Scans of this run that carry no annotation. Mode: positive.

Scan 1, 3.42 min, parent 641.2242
151.0376(100.0), 152.0386(18.0), 169.0471(16.5), 181.0547(13.2), 209.1384(10.5), 211.0708(10.2), 228.1425(8.4), 240.1461(8.4), 269.1316(10.5), 311.1244(15.6), 313.0900(58.0), 314.0995(8.4), 323.1438(12.6), 325.1566(11.1), 351.2164(8.7), 380.1151(8.7), 398.2523(9.9), 417.1586(10.5), 429.2280(8.7), 478.6905(12.6), 503.9620(9.3), 600.3168(8.7)

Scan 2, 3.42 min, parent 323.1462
105.0285(5.5), 119.0815(4.5), 143.0924(4.4), 157.0691(4.9), 164.0774(4.7), 174.1833(5.1), 181.0617(4.0), 183.9409(4.4), 185.0480(4.5), 209.1212(4.7), 220.0829(5.5), 221.0336(4.4), 223.1313(6.7), 225.0778(4.2), 232.0509(4.2), 235.1311(5.1), 265.1801(4.5), 305.1675(4.2), 305.2107(4.7), 321.1280(6.0), 321.1650(12.5), 323.1453(100.0)

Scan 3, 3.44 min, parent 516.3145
102.0660(5.9), 133.0842(25.9), 155.0958(5.7), 177.1096(27.3), 178.1107(7.3), 195.1234(4.9), 199.1227(15.7), 200.1262(7.3), 221.1369(26.9), 222.1368(4.4), 239.1487(8.0), 243.1503(11.5), 265.1641(11.7), 287.1714(12.2), 309.1905(5.3), 397.2451(6.4), 472.2870(5.8), 494.2979(7.4), 501.2653(4.0), 513.2357(4.1), 514.2390(9.4), 516.3104(100.0)

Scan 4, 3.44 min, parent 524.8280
102.0669(6.8), 133.0846(28.1), 177.1092(10.6), 181.0473(18.1), 199.0590(8.0), 210.1190(7.8), 221.1361(11.7), 232.1347(9.2), 254.1375(6.1), 265.1587(5.3), 295.6878(5.5), 309.1861(6.0), 317.6951(6.2), 318.6869(5.5), 343.1065(10.1), 365.1390(10.4), 397.2388(7.0), 480.7937(5.9), 516.3113(14.1), 516.8128(8.4), 523.1753(8.0), 524.8251(100.0)

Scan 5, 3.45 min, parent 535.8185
133.0853(9.5), 181.0429(5.8), 207.0591(5.2), 267.1554(5.5), 276.1533(6.6), 307.1541(5.1), 311.1781(6.2), 337.1019(14.7), 338.1115(4.5), 373.1530(5.6), 516.3177(4.8), 524.8262(19.9), 525.3259(18.8), 525.8329(7.9), 527.3025(35.3), 527.8020(10.1), 528.3116(11.8), 532.4586(4.3), 533.2147(5.3), 533.3386(35.1), 533.8411(42.8), 535.8152(100.0)

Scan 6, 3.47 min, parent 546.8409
124.0758(3.5), 133.0840(16.5), 134.0869(3.8), 155.0962(4.0), 177.1108(9.9), 178.1157(4.1), 188.1050(4.1), 221.1345(12.2), 232.1305(3.5), 233.0750(4.9), 265.1632(6.1), 274.1751(3.6), 276.1583(3.5), 296.1874(3.6), 317.7005(6.6), 337.1010(12.2), 524.8215(5.7), 537.7845(3.5), 538.3250(10.6), 538.8278(5.6), 545.1987(3.5), 546.8394(100.0)

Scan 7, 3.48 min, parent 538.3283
133.0845(31.8), 177.1128(17.5), 195.1273(7.2), 199.1239(16.1), 221.1364(19.3), 243.1519(11.5), 265.1633(9.0), 287.1756(13.4), 307.1484(5.1), 309.1909(6.1), 327.1995(5.2), 331.2025(6.4), 337.1037(19.2), 338.1023(6.1), 343.1532(6.7), 345.1338(5.7), 365.1326(5.7), 387.0640(4.9), 472.2806(6.6), 494.3013(6.9), 494.3322(5.9), 538.3259(100.0)

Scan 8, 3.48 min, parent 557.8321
133.0842(13.8), 144.0739(4.7), 155.0969(4.9), 175.1003(3.4), 177.1100(6.9), 221.1353(3.7), 232.1291(4.4), 467.8303(3.6), 507.2792(3.7), 538.3840(3.7), 539.3541(4.7), 541.2554(3.7), 546.8348(25.1), 547.3380(15.6), 547.8442(4.0), 548.3578(3.9), 549.3154(20.9), 549.8173(11.5), 555.3506(72.7), 555.8536(42.7), 556.3075(7.2), 557.8289(100.0)

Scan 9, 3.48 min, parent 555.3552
124.0800(3.8), 133.0836(17.9), 147.0868(3.4), 163.0756(3.6), 184.0703(3.6), 210.0739(3.4), 221.1300(4.5), 239.1428(5.0), 261.0994(3.3), 295.0862(4.4), 313.0942(4.5), 331.1217(3.7), 331.1723(5.7), 459.7552(3.6), 546.8392(29.4), 547.3420(14.2), 547.8430(7.8), 549.3140(7.5), 549.8157(4.6), 552.2002(3.8), 553.3314(10.0), 555.3527(100.0)

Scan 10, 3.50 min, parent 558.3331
102.0648(28.5), 124.0815(29.9), 133.0832(45.1), 177.1109(67.4), 199.1214(55.6), 221.1350(71.5), 243.1490(100.0), 247.0813(22.9), 265.1628(29.2), 283.1811(28.5), 287.1761(34.0), 309.1917(26.4), 331.1126(25.0), 362.2348(34.0), 396.7460(25.0), 397.7129(21.5), 494.3057(27.1), 538.3152(30.6), 546.8498(28.5), 555.2747(34.7), 555.3488(43.8), 555.8484(37.5)

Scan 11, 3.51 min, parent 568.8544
104.1070(4.3), 124.0780(5.4), 133.0850(18.2), 177.1105(11.2), 184.0719(10.5), 210.1142(5.8), 221.1370(4.9), 274.1761(4.8), 295.6832(4.8), 296.1852(4.3), 317.7030(7.8), 337.1016(5.3), 337.1564(4.3), 340.2169(5.5), 353.2156(6.2), 375.1913(4.6), 417.1954(4.2), 546.8342(6.7), 549.3005(4.8), 561.3266(4.5), 567.3165(11.1), 568.8506(100.0)

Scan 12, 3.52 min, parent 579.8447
133.0855(14.6), 177.1076(5.8), 209.0817(7.0), 219.1371(6.3), 245.0418(6.0), 245.1538(6.1), 267.1558(14.1), 337.1054(6.1), 349.1952(7.2), 351.1754(7.4), 353.1572(5.6), 365.1345(7.6), 370.1397(9.8), 411.2150(6.3), 560.2227(6.5), 568.8522(21.7), 569.8642(7.0), 571.3369(11.0), 571.8245(12.3), 577.3644(89.5), 577.8659(54.6), 579.8420(100.0)

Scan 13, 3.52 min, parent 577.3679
105.0306(8.5), 124.0979(7.7), 133.0841(23.3), 177.1028(9.6), 209.0784(17.5), 249.1402(10.4), 251.0883(8.8), 251.1576(8.5), 293.1137(8.2), 337.1031(17.8), 351.2140(10.1), 355.1557(9.6), 365.1360(30.1), 366.1338(21.4), 425.2910(8.5), 440.6550(7.9), 568.8537(24.9), 569.3587(17.5), 569.8604(10.7), 571.3366(21.9), 571.8355(9.0), 577.3643(100.0)

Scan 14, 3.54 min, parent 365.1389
91.0538(2.2), 119.0822(1.9), 135.0790(2.0), 137.0572(3.5), 141.0952(1.9), 147.1133(2.0), 163.1111(2.5), 169.0655(2.0), 205.0983(2.0), 233.0514(2.2), 233.1485(2.0), 241.1082(2.0), 249.1114(2.0), 251.1227(2.0), 259.0835(2.3), 263.1249(3.2), 269.1445(2.1), 304.1001(2.0), 314.1707(2.0), 349.2111(2.5), 363.1773(4.6), 365.1336(100.0)

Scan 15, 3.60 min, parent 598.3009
109.0663(7.2), 124.9973(12.6), 125.0649(3.1), 184.0716(45.6), 209.0784(3.4), 241.1269(3.0), 245.1402(3.7), 255.1244(3.0), 275.0767(4.6), 283.0817(4.0), 305.1865(3.1), 341.1271(3.3), 347.1729(4.1), 365.1299(4.0), 440.3006(3.2), 444.2283(3.3), 446.2823(3.1), 484.2003(4.2), 513.6624(3.9), 535.9099(5.0), 595.3337(4.2), 598.2946(100.0)

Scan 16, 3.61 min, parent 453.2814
109.0995(8.1), 133.1015(14.2), 145.1043(14.6), 159.0814(8.1), 165.0909(13.3), 175.0083(9.4), 179.0662(8.1), 205.0871(10.0), 206.0991(8.4), 207.0277(8.4), 227.1272(12.0), 245.1322(12.3), 259.0901(8.1), 267.1561(9.7), 299.0940(12.9), 307.1190(9.4), 319.1380(8.4), 395.2270(8.4), 417.2200(11.7), 451.1836(11.7), 451.2625(72.5), 453.2786(100.0)

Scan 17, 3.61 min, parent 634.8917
121.0648(14.3), 177.1134(12.8), 221.1277(12.4), 232.0692(12.0), 249.1086(25.6), 265.1636(14.3), 321.1137(14.0), 337.1029(33.7), 338.1041(14.0), 338.1164(12.8), 359.1425(14.0), 365.1346(27.5), 407.2008(39.1), 408.2119(12.0), 409.2133(14.3), 433.1419(15.5), 459.2567(12.8), 524.8889(12.0), 633.2229(12.0), 633.2718(14.0), 633.3394(17.8), 634.8913(100.0)

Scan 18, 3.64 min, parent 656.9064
131.0874(13.1), 181.0451(27.0), 195.1152(14.2), 199.1319(10.6), 227.0628(10.3), 235.0958(20.9), 245.1523(11.7), 287.1437(11.7), 313.1656(13.1), 315.1922(12.1), 331.1096(11.0), 339.1598(12.4), 343.1026(22.7), 353.1843(13.8), 365.1320(11.3), 495.1152(11.3), 529.3210(14.5), 616.3666(11.7), 648.3917(14.9), 654.3597(11.0), 655.3376(13.1), 656.9059(100.0)

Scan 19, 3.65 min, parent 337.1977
123.0063(15.4), 125.0944(14.1), 167.1015(16.8), 174.0969(16.1), 180.1106(16.8), 203.0111(18.1), 205.1640(15.4), 241.1115(17.5), 242.1159(14.8), 252.1638(16.1), 258.1917(16.1), 259.0965(18.8), 265.0960(18.1), 265.1543(27.5), 279.1483(15.4), 301.1433(22.1), 303.1927(14.1), 321.1615(17.5), 326.6689(18.1), 335.1373(22.1), 335.1788(45.0), 337.1963(100.0)

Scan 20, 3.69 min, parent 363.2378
105.0317(43.4), 106.0376(21.3), 121.0648(20.5), 125.0957(36.1), 129.0903(21.3), 137.0201(20.5), 146.1072(22.1), 163.0744(85.3), 164.0770(59.0), 165.0825(22.9), 167.0688(30.3), 175.0662(21.3), 185.1281(20.5), 195.0973(49.2), 200.0870(27.1), 201.0979(31.2), 217.1452(100.0), 229.0735(31.2), 280.1024(33.6), 345.2272(95.9), 349.1903(21.3), 361.1594(58.2)

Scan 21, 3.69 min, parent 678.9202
107.0801(9.2), 173.1041(8.0), 216.1281(6.6), 275.2094(6.6), 282.1550(8.2), 295.1478(7.1), 309.1612(7.3), 335.1833(8.5), 337.1027(48.3), 337.1609(9.2), 337.1964(8.7), 339.1150(7.3), 351.2135(18.1), 363.1866(9.8), 365.1343(100.0), 365.1863(7.1), 366.1369(37.5), 367.1347(8.9), 379.2183(8.2), 509.1851(10.1), 517.8480(6.6), 600.2052(7.3)

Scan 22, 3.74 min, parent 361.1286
105.0324(28.1), 109.0974(6.4), 149.0949(7.1), 163.0741(100.0), 164.0769(12.9), 165.0772(9.8), 165.1284(7.4), 167.0665(8.6), 195.0846(6.2), 225.0510(9.5), 246.1916(6.4), 285.1377(10.0), 287.1690(7.1), 321.1081(6.7), 324.1709(6.9), 325.2007(11.9), 329.1000(40.9), 330.1034(10.5), 333.1322(18.8), 336.0951(6.7), 345.1893(8.6), 361.1284(18.8)

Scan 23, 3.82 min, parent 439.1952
95.0842(9.9), 109.1037(8.1), 111.0394(9.5), 133.0327(7.8), 133.0877(9.5), 147.0869(9.5), 149.0586(8.1), 165.0518(12.4), 165.0868(10.2), 209.1155(12.0), 249.1830(8.5), 270.0098(8.5), 287.0527(9.5), 297.1373(9.5), 312.0812(8.1), 323.0998(8.1), 407.1944(10.6), 419.2693(11.7), 436.2371(13.8), 437.2482(26.5), 437.2877(100.0), 439.1923(31.1)

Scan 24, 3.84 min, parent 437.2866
109.0622(12.3), 119.0650(8.4), 123.0821(6.9), 125.0566(7.2), 141.1088(7.8), 207.1422(11.4), 209.0580(6.9), 217.1024(7.2), 239.1490(7.8), 242.0416(7.8), 244.1029(7.2), 276.1270(7.2), 314.1075(8.1), 336.1004(7.5), 341.1271(7.8), 343.1202(7.8), 385.2219(8.7), 416.1486(7.2), 435.2337(31.6), 435.2674(29.8), 435.3252(12.3), 437.2848(100.0)

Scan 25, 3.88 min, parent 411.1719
109.0995(20.7), 147.1206(38.8), 151.1093(28.4), 153.0889(42.2), 163.1102(22.4), 177.0909(56.9), 197.1644(25.9), 201.1099(43.1), 217.0835(100.0), 232.1290(43.1), 251.1684(29.3), 255.1211(21.5), 299.1042(22.4), 304.1350(27.6), 352.1350(21.5), 371.1434(23.3), 373.2181(40.5), 374.2251(22.4), 375.2459(22.4), 396.1563(21.5), 409.2172(62.0), 409.2491(93.1)

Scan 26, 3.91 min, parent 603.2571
107.0863(6.4), 113.1083(5.7), 133.0836(5.5), 151.0702(5.5), 161.0963(5.7), 179.1061(7.6), 189.1135(6.4), 210.1027(5.5), 224.0976(5.3), 243.1378(5.9), 252.1385(5.9), 259.0964(9.1), 261.1111(23.8), 264.1548(5.9), 265.1688(6.2), 275.1455(5.3), 287.1436(5.7), 358.8562(5.7), 365.1337(100.0), 366.1363(20.8), 443.2716(5.9), 511.2275(5.7)

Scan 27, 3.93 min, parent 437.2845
122.1018(7.2), 123.0813(7.5), 143.0449(7.8), 175.0978(9.3), 194.0835(6.9), 209.0782(16.8), 235.1262(7.8), 239.1504(6.9), 252.0881(7.2), 255.1435(7.5), 265.1414(9.0), 280.1391(6.9), 334.2005(7.2), 365.2076(7.2), 372.2360(7.5), 377.2256(9.7), 383.1082(8.1), 401.2259(10.9), 435.1570(7.5), 435.2377(32.7), 435.3212(7.5), 437.2857(100.0)

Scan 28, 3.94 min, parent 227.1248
95.0861(6.2), 119.0839(12.4), 121.0626(6.5), 125.0210(7.6), 125.0957(11.0), 135.0801(6.5), 139.1087(6.8), 149.0551(11.6), 151.1103(9.3), 155.1010(14.1), 157.0018(6.5), 163.1120(7.6), 176.1147(6.8), 183.1371(7.1), 191.1063(6.5), 205.0927(9.0), 209.1514(9.3), 210.1511(6.8), 213.0350(7.3), 218.1171(7.3), 225.1415(11.0), 227.1238(100.0)

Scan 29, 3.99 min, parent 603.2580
139.0382(3.6), 149.0977(3.8), 181.0502(5.9), 197.0361(4.1), 259.1222(3.6), 261.1076(31.8), 262.1103(8.2), 263.1118(3.8), 274.1451(3.9), 285.1595(5.0), 307.1904(3.9), 365.1353(100.0), 365.1935(5.7), 366.1360(32.7), 367.1374(5.1), 368.2040(4.8), 371.7221(3.8), 391.1979(3.8), 401.2537(4.1), 458.5158(3.9), 476.4532(4.1), 481.1909(3.9)

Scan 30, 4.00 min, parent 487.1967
93.0691(8.9), 107.0471(16.0), 108.0513(9.1), 109.0619(6.0), 131.0505(8.4), 133.0647(7.3), 134.0666(6.9), 146.0372(8.9), 177.0580(10.4), 189.0549(7.8), 249.1427(9.5), 251.1274(8.9), 261.1068(23.8), 262.1055(6.3), 307.1416(8.4), 325.1439(100.0), 326.1440(20.5), 431.1721(8.2), 435.2648(6.9), 447.1729(6.5), 451.2673(14.3), 452.2664(7.1)

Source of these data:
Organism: Homo sapiens
Instrument: maXis
Material: skin swab
Study: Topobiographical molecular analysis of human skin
